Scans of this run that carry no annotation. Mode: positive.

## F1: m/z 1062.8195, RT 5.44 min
184.0714:13% / 664.4453:5% / 664.4647:16% / 665.4700:1% / 666.4578:5% / 701.5561:64% /
723.5412:100% / 724.5331:5% / 725.5580:5% / 868.5512:4% / 1062.8346:34%

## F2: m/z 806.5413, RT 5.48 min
184.0729:73% / 537.3423:6% / 550.3508:8% / 606.4131:4% / 621.4348:6% / 650.4382:6% /
660.4632:6% / 661.4691:100% / 665.4769:5% / 693.4322:4% / 693.4673:4% / 706.4531:4% /
724.5449:6% / 760.5519:8%

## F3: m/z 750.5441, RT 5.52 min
184.0718:8% / 566.4705:1% / 566.4876:6% / 567.4365:3% / 567.4849:8% / 567.5063:2% /
691.4106:2% / 691.4709:11% / 691.5060:5% / 692.5411:1% / 717.4415:2% / 733.4159:2% /
733.4808:2% / 750.5538:100%

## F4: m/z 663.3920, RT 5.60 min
195.0394:2% / 217.0180:100% / 411.0298:2% / 429.3548:2% / 469.3159:1% / 469.3366:6% /
469.3636:35% / 495.2618:3% / 522.4517:10% / 526.2289:2% / 551.3139:3% / 603.4122:3% /
605.0549:2% / 663.3907:67%

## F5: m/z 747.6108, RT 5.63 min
125.0003:1% / 184.0728:58% / 671.5372:1% / 689.5570:100% / 712.5503:2% / 729.5715:3% /
729.6030:2%

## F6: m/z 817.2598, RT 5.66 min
59.0628:10% / 179.1093:3% / 184.0753:3% / 219.1721:6% / 470.2234:2% / 576.2657:1% /
632.3232:2% / 752.5221:2% / 758.6024:2% / 759.5592:8% / 786.5137:1% / 800.5117:5% /
800.5523:1% / 817.2565:100%

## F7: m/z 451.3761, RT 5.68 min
57.0739:11% / 59.0647:32% / 151.0810:13% / 165.0903:21% / 177.0893:26% / 247.1605:16% /
293.2101:12% / 335.2580:24% / 355.2942:12% / 367.1892:10% / 390.9681:24% / 391.3231:18% /
409.3311:62% / 451.3715:100%

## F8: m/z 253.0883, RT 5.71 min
59.0633:42% / 88.9378:3% / 114.9534:2% / 116.9686:67% / 134.9791:7% / 152.9893:3% /
195.0362:100% / 253.0901:13%

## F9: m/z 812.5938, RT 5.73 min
184.0734:15% / 627.5366:8% / 752.1265:2% / 752.5020:1% / 752.5320:2% / 754.5356:100%

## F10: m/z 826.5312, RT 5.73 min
146.9838:1% / 184.0748:2% / 513.2278:1% / 621.4775:1% / 643.4683:14% / 767.4625:14% /
768.5417:3% / 808.5917:5% / 823.8629:1% / 826.5299:100%

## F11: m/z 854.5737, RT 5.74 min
184.0729:16% / 577.5171:77% / 801.5372:2% / 837.5475:10% / 854.5663:100%

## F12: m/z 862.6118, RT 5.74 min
184.0727:12% / 520.5040:1% / 777.5273:2% / 804.5490:100% / 845.5733:1%

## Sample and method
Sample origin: Homo sapiens
Material: fasted plasma
Clinical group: bipolar disorder (type I)
Method: positive mode QTOF
Project: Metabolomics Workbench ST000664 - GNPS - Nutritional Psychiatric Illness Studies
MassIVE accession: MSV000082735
